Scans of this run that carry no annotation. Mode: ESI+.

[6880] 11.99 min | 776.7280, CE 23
87.940 | 19.38
102.128 | 43.48
120.062 | 19.86
121.838 | 17.33
184.074 | 37.87
385.275 | 71.63
591.534 | 100.00

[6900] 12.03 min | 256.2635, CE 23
256.263 | 100.00

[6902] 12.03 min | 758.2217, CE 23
149.045 | 14.95
184.073 | 20.95
239.096 | 15.71
281.051 | 38.75
299.062 | 100.00
355.070 | 38.21
359.029 | 31.01
415.037 | 40.19
429.089 | 56.79
503.108 | 41.77

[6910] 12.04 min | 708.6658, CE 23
160.183 | 81.74
204.037 | 100.00

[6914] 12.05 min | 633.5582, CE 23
148.114 | 3.59
265.213 | 30.03
337.024 | 4.08
633.557 | 100.00

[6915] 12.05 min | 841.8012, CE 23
542.519 | 46.98
554.518 | 100.00
556.534 | 37.10
568.534 | 84.85
570.551 | 33.67
571.471 | 23.73
582.549 | 17.15
585.484 | 39.78
596.565 | 60.60
613.515 | 14.98

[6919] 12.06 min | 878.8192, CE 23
577.511 | 43.80
578.515 | 73.99
579.522 | 99.75
580.532 | 72.36
592.528 | 36.05
593.542 | 38.76
594.550 | 39.60
597.485 | 100.00
599.499 | 54.31
623.501 | 68.18

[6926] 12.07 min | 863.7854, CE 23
563.503 | 49.63
564.506 | 100.00
576.506 | 31.40
577.517 | 26.78
578.522 | 47.39
589.519 | 23.29
590.522 | 41.89
591.535 | 14.50
592.538 | 29.42
604.538 | 20.40

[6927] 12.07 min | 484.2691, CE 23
85.926 | 8.00
89.060 | 15.27
158.069 | 8.10
198.058 | 7.14
209.118 | 8.34
373.940 | 9.98
399.177 | 22.09
467.355 | 13.70
477.289 | 8.15
484.275 | 100.00

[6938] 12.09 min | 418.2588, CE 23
67.090 | 79.60
197.767 | 91.72
307.064 | 86.67
371.714 | 100.00
375.422 | 87.56
385.995 | 95.01

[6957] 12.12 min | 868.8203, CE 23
568.535 | 31.61
569.538 | 62.07
580.535 | 30.12
581.537 | 70.61
582.549 | 49.13
583.553 | 100.00
586.487 | 16.32
594.551 | 16.85
595.553 | 32.27
597.568 | 32.37

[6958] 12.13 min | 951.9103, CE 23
102.128 | 100.00
202.066 | 2.80
430.367 | 1.96
577.558 | 2.07
603.532 | 4.69
604.540 | 8.27
651.535 | 8.26
652.532 | 9.99
820.918 | 2.02
867.740 | 5.68

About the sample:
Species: Homo sapiens
Mass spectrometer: Thermo Orbitrap Exploris 240
Preparation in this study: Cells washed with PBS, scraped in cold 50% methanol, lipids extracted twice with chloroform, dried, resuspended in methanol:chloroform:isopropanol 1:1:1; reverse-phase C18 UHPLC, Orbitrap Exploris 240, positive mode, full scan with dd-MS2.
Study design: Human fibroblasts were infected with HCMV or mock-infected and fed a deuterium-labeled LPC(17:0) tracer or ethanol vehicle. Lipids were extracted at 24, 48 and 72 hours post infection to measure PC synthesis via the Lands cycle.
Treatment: HCMV infection (TB40/E-GFP)
Time: 48 hours post infection
Material: cultured fibroblast cells
Strain: HFF-hTERT fibroblasts
Dataset: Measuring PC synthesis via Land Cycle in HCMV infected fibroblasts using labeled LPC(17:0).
